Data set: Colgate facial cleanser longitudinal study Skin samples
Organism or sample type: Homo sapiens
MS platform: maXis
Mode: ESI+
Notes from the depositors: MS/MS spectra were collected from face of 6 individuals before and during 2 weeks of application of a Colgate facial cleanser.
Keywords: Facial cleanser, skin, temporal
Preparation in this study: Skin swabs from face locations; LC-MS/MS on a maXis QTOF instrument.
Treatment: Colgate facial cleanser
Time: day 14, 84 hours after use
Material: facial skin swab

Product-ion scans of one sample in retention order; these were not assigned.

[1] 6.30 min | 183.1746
81.0675 272
83.0884 307
84.0898 83
85.0655 134
85.1043 403
95.0877 880
97.1033 214
97.9676 88
99.1210 164
100.1230 92
109.1005 999
114.1251 98
123.1117 127
124.1263 131
159.9664 182
165.1699 109

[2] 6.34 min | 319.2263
89.0578 27
95.0884 29
97.0703 58
99.1128 23
105.0719 26
119.0849 28
133.0960 22
151.0996 31
171.1152 52
183.1139 25
187.1555 51
189.1332 26
207.1385 25
217.1564 33
267.2106 24
285.2233 62
301.2111 150
302.2113 36
303.2297 79
317.2170 46
317.2843 156
319.2227 999

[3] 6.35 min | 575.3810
95.0741 44
133.0937 54
179.1154 45
180.0650 38
183.1077 40
209.1261 40
218.1457 45
228.2229 40
243.1551 37
267.2350 40
270.2714 48
271.1841 40
279.1929 85
279.2499 100
298.2939 105
300.2402 44
301.1184 43
415.2719 63
517.2892 39
561.2939 38
573.4235 65
575.3736 999

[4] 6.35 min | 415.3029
117.1085 149
130.1083 177
132.0920 154
133.0843 509
151.0806 308
151.1013 999
209.1480 149
235.2114 159
250.2327 177
290.2896 159
295.1219 149
309.2664 542
333.2954 858
333.3287 411
334.2830 509
335.2703 151
335.3206 149
399.2719 213
413.2336 974
413.2948 568
413.3496 349
413.4162 254

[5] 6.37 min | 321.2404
84.0559 196
93.0656 437
99.0806 423
121.0972 380
161.1332 203
171.1136 999
186.1411 218
189.1262 460
197.1240 255
201.1262 205
201.1576 232
205.1566 664
207.1384 460
219.1444 205
267.2063 239
268.2148 212
285.2022 501
285.2223 539
286.2206 403
303.2259 980
304.2334 391
319.2210 407

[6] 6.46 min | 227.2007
95.0829 111
97.0677 318
101.0595 154
102.0908 119
109.0976 98
111.0765 143
115.0735 100
121.0972 137
125.0995 88
129.0952 171
155.1507 96
163.1474 92
167.1459 107
169.1533 94
172.1384 96
175.9892 102
184.9920 188
185.9820 111
188.0083 171
191.1804 595
192.1848 105
209.1924 999

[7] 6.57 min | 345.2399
95.0831 7
105.0707 8
117.0548 168
125.1022 9
131.0918 8
160.1180 8
161.1297 9
163.0737 19
240.2326 15
242.2359 9
267.2329 13
271.1145 11
296.3359 9
300.2679 8
329.2455 10
343.2232 66
343.2868 62
345.2385 999

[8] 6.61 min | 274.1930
94.0209 17
94.0613 8
95.0847 35
97.0664 20
107.0692 20
109.0984 17
117.8394 10
124.1190 15
166.1531 12
183.1712 17
210.1886 32
213.1146 11
220.1766 20
237.2219 36
255.2348 14
256.2368 10
257.1989 19
274.1918 999

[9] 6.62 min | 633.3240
280.2039 7
281.1932 6
287.1462 8
309.1308 6
315.2870 11
321.2419 23
333.2386 10
334.2446 8
337.1026 23
337.3136 7
338.1125 10
345.2354 7
361.1950 6
363.2305 7
363.2605 9
371.1665 7
513.3749 74
514.3765 33
553.4355 29
631.3455 9
631.4056 12
633.3270 999

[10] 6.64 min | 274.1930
94.0740 74
98.0592 108
101.0572 155
109.0995 129
129.0903 116
163.1412 43
178.0826 135
183.1692 65
184.1795 151
185.1517 33
191.1769 153
209.1949 359
212.2075 108
219.2106 90
235.0982 165
237.2196 72
255.2318 535
256.2054 84
256.2372 198
274.1929 999

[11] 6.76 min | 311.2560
83.0214 131
97.1079 136
105.0626 133
123.1146 106
124.0837 123
135.0822 175
161.1344 117
181.0721 96
189.1647 119
197.1576 135
217.1949 313
229.1892 96
235.2112 135
235.2392 90
240.1992 88
266.2433 94
269.2496 148
293.2489 119
296.2633 125
309.2134 90
309.2379 142
311.2532 999

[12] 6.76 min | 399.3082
125.0905 44
127.0371 38
195.1774 53
211.2423 34
265.2399 27
296.2944 191
300.2894 44
307.2533 37
309.1659 50
311.1841 37
311.2715 46
315.1426 27
316.1387 30
321.1863 49
328.1522 57
359.1585 45
363.2407 33
380.3492 40
384.3595 49
397.2203 84
397.3058 148
399.3072 999
